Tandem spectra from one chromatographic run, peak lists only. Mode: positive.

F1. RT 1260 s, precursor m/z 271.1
m/z = 197.1 197.5 212.9 213.3 253.1
rel. int. = 100 10 55 6 26

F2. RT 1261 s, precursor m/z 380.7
m/z = 205.1 320.2 320.6 335.9 360.1 360.5 380.3 380.7
rel. int. = 9 16 1 10 20 2 100 14

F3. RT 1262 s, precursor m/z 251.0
m/z = 125.2 125.6 178.9 179.3
rel. int. = 100 11 70 5

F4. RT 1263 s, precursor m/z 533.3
m/z = 197.1 213.0 237.1 251.0 253.1 255.2 267.1 271.1 279.2 285.1 301.2 307.3 309.3 325.2 327.1 329.2 371.1 386.1 403.2 459.2 497.3 515.3
rel. int. = 100 42 43 46 33 73 31 88 33 76 29 45 45 32 49 70 68 45 53 46 64 62

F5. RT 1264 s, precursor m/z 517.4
m/z = 181.0 195.1 209.1 223.1 251.1 251.5 255.1 283.1 285.1 309.2 311.1 329.2 357.1 369.3 385.2 425.3 429.1 431.2 442.2 443.2 481.3 499.2
rel. int. = 36 48 28 29 66 31 55 48 52 43 32 37 57 35 44 32 39 43 37 100 33 45

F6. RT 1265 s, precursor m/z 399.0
m/z = 193.1 195.1 197.1 207.1 255.2 264.2 267.1 295.2 301.3 311.2 324.2 325.1 325.9 329.2 335.2 341.0 360.7 362.3 363.2 380.3 380.7 381.3
rel. int. = 27 24 22 24 25 16 22 20 26 39 23 16 24 47 26 22 22 20 41 100 18 21

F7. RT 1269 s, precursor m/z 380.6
m/z = 149.2 149.6 225.2 267.1 320.2 320.6 324.2 380.3
rel. int. = 22 3 8 10 13 1 3 100

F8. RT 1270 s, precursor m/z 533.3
m/z = 179.1 181.0 193.0 195.1 197.1 211.1 251.1 253.0 255.1 271.1 278.0 285.2 309.2 311.2 325.2 328.2 329.1 385.2 401.1 457.4 459.2 515.2
rel. int. = 26 33 24 50 66 29 48 25 53 40 24 23 32 76 60 22 38 45 38 27 100 63

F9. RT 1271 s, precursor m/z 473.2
m/z = 193.1 195.0 197.1 209.0 210.0 213.0 253.1 255.1 267.1 269.1 281.1 283.1 313.1 325.3 327.1 341.1 357.2 385.0 399.2 437.2 439.2 454.2
rel. int. = 33 23 32 41 28 25 28 28 100 30 23 23 32 29 25 95 30 57 48 33 23 34

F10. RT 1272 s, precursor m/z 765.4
m/z = 270.9 295.2 306.1 327.1 329.1 335.3 339.1 341.2 345.3 371.2 375.3 397.2 400.3 459.1 483.2 542.3 619.2 626.6 635.3 660.3 677.2 726.9
rel. int. = 46 100 51 55 46 77 69 43 68 50 64 65 64 58 86 47 54 93 47 47 48 44

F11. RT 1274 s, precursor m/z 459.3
m/z = 179.1 221.1 221.4 235.1 235.5 251.0 253.2 267.1 293.1 311.4 345.3 369.3 401.2
rel. int. = 23 49 4 100 10 5 29 17 17 18 15 21 25

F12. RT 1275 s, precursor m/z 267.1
m/z = 123.3 161.3 193.1 208.2 209.0 209.4
rel. int. = 14 30 17 6 100 10

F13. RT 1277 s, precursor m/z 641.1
m/z = 211.2 214.6 226.9 255.1 261.1 267.0 271.0 285.2 323.1 341.1 345.2 346.3 365.3 397.9 437.1 444.9 493.2 521.2 550.3 567.1 569.2 607.3
rel. int. = 62 63 43 82 50 92 58 49 67 64 91 43 49 50 43 45 47 52 43 44 61 100

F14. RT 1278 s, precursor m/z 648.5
m/z = 211.1 221.0 235.1 255.3 267.1 269.2 271.1 309.2 311.2 341.3 385.1 409.2 415.3 459.1 477.2 499.2 501.2 515.1 519.4 563.2 601.0 624.7
rel. int. = 46 50 47 96 84 53 48 100 79 70 76 49 48 84 57 50 62 62 51 45 53 72

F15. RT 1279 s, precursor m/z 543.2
m/z = 209.0 245.2 265.0 267.0 271.0 274.6 279.1 279.5 281.1 309.1 311.1 325.3 350.3 355.0 383.2 399.2 442.0 469.2 507.3 509.2 524.2 525.2
rel. int. = 65 53 58 69 94 44 55 49 100 46 44 74 47 59 57 41 42 58 43 41 50 73

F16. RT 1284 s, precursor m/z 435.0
m/z = 153.2 165.3 179.0 197.0 211.0 213.1 227.1 238.2 251.1 254.1 255.0 281.2 282.3 307.2 346.0 347.3 360.2 361.1 388.4 394.2 399.2 417.1
rel. int. = 30 40 38 50 35 37 31 48 65 34 49 29 38 32 34 36 68 69 59 34 100 82

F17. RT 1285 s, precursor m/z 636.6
m/z = 237.2 255.2 267.2 285.0 299.1 329.1 341.2 343.1 345.1 357.1 367.2 371.2 431.1 445.1 457.2 489.3 513.2 547.3 547.9 550.8 561.2 619.3
rel. int. = 92 44 100 37 36 41 69 63 61 54 40 43 61 57 38 66 39 83 39 54 48 37

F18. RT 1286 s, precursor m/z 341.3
m/z = 123.4 136.1 147.2 183.2 193.1 203.1 209.0 217.2 226.0 227.9 235.2 246.1 252.1 253.0 255.1 267.0 281.2 302.9 305.1 323.2 341.2 341.5
rel. int. = 16 21 13 12 14 17 49 15 11 11 28 13 12 16 25 28 11 16 57 36 100 18

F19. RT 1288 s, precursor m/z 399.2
m/z = 161.2 161.6 163.1 177.1 177.5 181.2 213.1 260.2 285.2 309.8 353.2 353.6 381.2 381.6
rel. int. = 44 6 15 64 7 14 37 35 30 22 59 6 100 11

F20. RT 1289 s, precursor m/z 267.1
m/z = 179.1 179.5 193.1 224.9 225.4
rel. int. = 46 5 24 100 12

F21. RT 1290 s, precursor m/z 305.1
m/z = 99.4 139.3 139.7 179.1 179.5 231.0 231.3 286.2
rel. int. = 5 86 10 53 6 100 22 8

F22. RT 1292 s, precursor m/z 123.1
m/z = 96.0 123.3
rel. int. = 1 100

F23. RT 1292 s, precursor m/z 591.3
m/z = 197.1 209.0 211.1 237.1 239.0 250.9 255.1 270.0 271.1 283.0 285.2 295.1 329.3 345.1 357.0 369.2 399.1 461.2 517.3 555.1 559.2 573.3
rel. int. = 42 47 37 43 35 39 100 32 37 65 45 31 67 39 40 94 39 34 48 51 31 45

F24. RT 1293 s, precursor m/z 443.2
m/z = 155.1 181.1 197.0 235.1 237.1 251.1 253.1 255.1 271.2 283.1 284.0 295.1 297.1 309.2 311.1 325.2 355.2 357.1 369.1 383.2 407.1 425.2
rel. int. = 34 25 56 39 55 67 80 46 33 100 23 67 42 31 54 24 51 31 52 49 29 83

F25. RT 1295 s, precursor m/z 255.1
m/z = 181.2 181.5 196.1 197.1 197.5 237.3
rel. int. = 41 5 11 100 10 29

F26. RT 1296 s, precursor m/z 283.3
m/z = 123.2 209.2 209.6 266.1
rel. int. = 78 100 8 39

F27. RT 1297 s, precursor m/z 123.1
m/z = 79.9 123.3
rel. int. = 1 100

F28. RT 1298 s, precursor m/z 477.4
m/z = 137.2 139.3 181.1 197.1 211.1 237.1 253.1 254.0 255.1 269.1 271.1 329.1 343.3 345.2 396.1 403.2 423.2 424.1 458.2 459.3 459.7 460.3
rel. int. = 15 14 16 12 26 14 15 11 48 31 22 46 12 13 12 24 13 12 18 100 14 28

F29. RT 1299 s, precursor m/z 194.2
m/z = 135.3 139.1 149.2 151.2 175.1 176.9 185.1 194.1 194.5
rel. int. = 1 1 1 1 1 1 1 100 15

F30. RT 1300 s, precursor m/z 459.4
m/z = 157.2 169.1 171.1 177.1 179.2 187.1 219.2 221.1 222.2 231.1 238.9 257.1 277.2 338.1 363.1 365.8 368.8 371.2 372.9 423.3 440.2 441.3
rel. int. = 22 42 27 100 37 29 29 76 28 33 52 26 52 76 39 43 28 27 26 42 29 59

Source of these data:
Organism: Heteropterys umbellata
MS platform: Amazon SL (Bruker Daltonics amaZon series)
Extract: ethanol-water (4:1)
Setting: Minas Gerais, Brazil
Material: leaves
Method: LC-MS/MS positive ESI, C18, ion trap
Dataset: Heteropterys umbellata (Malpighiaceae) plant extracts
Keywords: Malpighiaceae, Plants, Untargeted
